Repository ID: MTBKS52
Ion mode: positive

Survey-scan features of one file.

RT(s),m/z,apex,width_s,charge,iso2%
263,100.510,1.4e1,6,-,-
263,155.001,2.2e1,10,-,-
263,102.020,9.1e0,7,-,-
264,771.215,4.7e1,3,-,-
264,449.120,1.5e1,7,-,-
264,145.937,1.3e1,5,-,-
264,147.050,1.1e1,4,-,-
264,656.219,1.1e1,4,-,-
264,202.091,6.1e0,4,-,-
264,819.198,2.6e1,3,-,-
265,482.244,3.7e1,3,-,-
265,341.051,6.1e0,4,-,-
265,143.962,1.1e1,9,-,-
266,579.170,3.1e1,4,-,-
267,155.037,2.1e1,3,-,-
267,248.976,1.8e1,4,-,-
267,102.012,8.1e0,7,-,-
268,577.164,2.1e1,7,-,-
268,158.008,1.9e1,9,-,-
268,100.510,1.3e1,9,-,-
268,171.994,7.1e0,3,-,-
269,128.956,3.7e1,5,-,-
269,115.966,1.6e1,5,-,-
270,737.106,1.9e1,5,-,-
270,611.173,1.4e1,7,-,-
270,117.941,6.1e0,4,-,-
271,149.026,5.1e0,5,-,-
271,565.165,2.6e1,6,-,-
271,111.980,1.5e1,5,-,-
271,112.020,1.2e1,9,-,-
273,236.943,7.1e0,8,-,-
274,140.990,5.1e0,4,-,-
274,605.288,1.1e1,4,-,-
275,114.973,7.5e0,7,-,-
275,139.985,7.1e0,5,-,-
275,102.094,2.4e1,13,-,-
275,596.171,1.6e1,3,-,-
277,209.157,6.1e0,3,-,-
277,370.250,4.5e1,4,-,-
278,110.020,1.9e1,8,-,-
278,107.073,1.4e1,4,-,-
278,130.010,1.0e1,4,-,-
278,233.086,2.5e1,4,-,-
279,112.961,1.5e1,7,-,-
280,577.154,2.5e1,6,-,-
280,504.212,1.6e1,4,-,-
280,185.987,9.3e0,5,-,-
281,502.062,1.8e1,3,-,-
282,411.111,3.6e1,4,-,-
282,541.070,3.1e1,2,-,-
282,251.031,2.5e1,4,-,-
282,931.207,1.3e1,3,-,-
282,518.056,1.6e1,4,-,-
283,271.538,1.5e1,4,-,-
283,142.965,8.1e0,7,-,-
283,113.023,5.1e0,3,-,-
284,110.016,1.4e1,5,-,-
284,111.979,1.4e1,10,-,-
285,102.022,9.1e0,4,-,-
285,112.017,2.0e1,21,-,-
285,102.093,1.7e1,4,-,-
285,149.950,5.1e0,4,-,-
286,154.961,6.8e0,6,-,-
286,114.972,1.1e1,7,-,-
287,115.969,1.4e1,6,-,-
287,698.738,9.1e0,4,-,-
287,130.013,7.5e0,5,-,-
288,595.166,3.2e1,9,-,-
288,158.007,1.6e1,10,-,-
288,139.022,5.1e0,3,-,-
288,111.020,4.1e1,51,-,-
289,201.015,1.8e1,4,-,-
289,100.511,1.6e1,8,-,-
290,186.961,2.1e1,8,-,-
290,115.964,1.2e1,7,-,-
290,147.046,2.0e1,3,-,-
290,482.014,5.9e0,5,-,-
290,145.932,5.1e0,5,-,-
291,1006.187,3.3e1,3,-,-
291,530.054,2.5e1,2,-,-
291,860.115,2.5e1,4,-,-
291,547.073,2.2e1,4,-,-
292,546.040,3.2e1,4,-,-
292,209.159,1.0e1,2,-,-
292,177.061,2.5e1,3,-,-
293,546.047,3.5e1,6,-,-
293,159.964,6.6e0,3,-,-
293,813.165,1.2e1,4,-,-
293,114.975,9.1e0,5,-,-
294,385.130,2.5e1,3,-,-
294,182.990,1.3e1,5,-,-
295,577.161,2.1e1,2,1,-
295,509.147,1.9e1,3,-,-
296,185.990,1.1e1,7,-,-
296,251.187,9.1e0,4,-,-
296,110.019,1.0e1,5,-,-
298,128.953,3.8e1,27,-,-
298,273.170,1.9e1,4,-,-
298,143.044,5.7e0,5,-,-
298,137.982,5.1e0,3,-,-
298,100.506,1.1e1,3,-,-
299,102.094,2.2e1,8,-,-
299,114.978,8.6e0,8,-,-
299,155.005,2.8e1,6,-,-
300,671.193,2.1e1,5,-,-
300,100.509,1.4e1,8,-,-
301,130.008,1.0e1,6,-,-
301,110.019,1.6e1,4,-,-
301,201.013,1.3e1,8,-,-
301,494.145,1.0e1,5,-,-
302,151.112,3.9e1,2,-,-
302,434.209,2.4e1,4,-,-
302,439.166,2.1e1,3,-,-
302,596.170,1.5e1,2,-,-
304,542.195,6.1e0,2,-,-
304,159.964,6.1e0,4,-,-
305,177.058,2.3e1,3,-,-
305,527.166,1.9e1,3,-,-
305,112.959,1.2e1,5,-,-
305,114.973,1.5e1,2,-,-
306,127.039,3.2e1,3,-,-
306,112.017,2.2e1,12,-,-
306,145.051,1.7e1,3,-,-
307,142.972,1.2e1,3,-,-
308,191.147,2.9e1,3,-,-
309,145.941,1.1e1,5,-,-
309,114.968,1.1e1,3,-,-
310,128.956,4.0e1,20,-,-
311,130.007,1.1e1,11,-,-
311,142.962,1.0e1,4,-,-
312,110.019,2.0e1,17,-,-
312,241.893,9.1e0,5,-,-
312,477.284,2.6e1,3,-,-
312,504.212,1.2e1,3,-,-
312,184.988,1.0e1,3,-,-
313,507.216,2.4e1,4,-,-
313,509.156,2.3e1,2,-,-
313,115.968,1.3e1,5,-,-
313,165.994,5.1e0,3,-,-
313,100.015,5.1e0,5,-,-
314,186.958,2.5e1,6,-,-
314,177.057,1.1e1,4,-,-
315,155.007,2.8e1,5,-,-
316,201.011,1.6e1,7,-,-
316,149.035,1.1e1,5,-,-
317,186.961,2.9e1,5,-,-
317,747.251,8.1e0,3,-,-
318,142.967,1.1e1,8,-,-
318,492.129,2.4e1,4,-,-
318,182.977,1.5e1,4,-,-
319,527.159,4.3e1,3,-,-
319,112.966,1.2e1,5,-,-
319,713.241,1.0e1,3,-,-
320,143.961,1.0e1,4,-,-
321,182.984,1.9e1,4,-,-
322,653.180,3.6e1,3,-,-
322,169.976,7.3e0,5,-,-
322,130.970,4.7e1,42,-,-
323,185.992,1.4e1,9,-,-
324,111.519,7.1e0,5,-,-
324,107.071,7.1e0,3,-,-
325,139.987,9.1e0,6,-,-
325,112.959,1.2e1,7,-,-
326,171.996,8.5e0,3,-,-
327,155.001,3.1e1,16,-,-
329,111.987,2.0e1,6,-,-
329,509.157,1.8e1,3,-,-
329,159.972,1.5e1,7,-,-
329,114.973,1.0e1,8,-,-
330,130.970,4.0e1,3,-,-
330,131.968,7.1e0,3,-,-
331,303.880,8.1e0,3,-,-
331,690.211,4.6e1,4,-,-
331,186.962,3.3e1,9,-,-
331,691.243,1.9e1,4,-,-
332,102.095,1.9e1,14,-,-
332,711.213,8.1e0,8,-,-
332,139.988,7.1e0,7,-,-
333,147.978,5.4e0,4,-,-
334,128.955,4.8e1,47,-,-
334,141.002,7.1e0,5,-,-
335,725.205,2.0e1,3,-,-
335,115.967,1.7e1,20,-,-
335,159.966,8.0e0,5,-,-
336,111.983,1.4e1,5,-,-
336,100.508,1.4e1,4,-,-
337,158.005,1.8e1,13,-,-
337,102.032,8.4e0,5,-,-
338,100.013,8.1e0,7,-,-
338,130.970,4.8e1,5,-,-
338,659.211,2.5e1,4,-,-
338,113.017,6.1e0,3,-,-
339,185.987,1.5e1,11,-,-
339,130.015,8.1e0,2,-,-
339,154.997,2.4e1,4,-,-
340,519.125,4.4e1,3,-,-
340,112.018,2.0e1,24,-,-
341,111.519,7.9e0,6,-,-
341,591.253,5.1e0,4,-,-
341,271.090,2.1e1,3,-,-
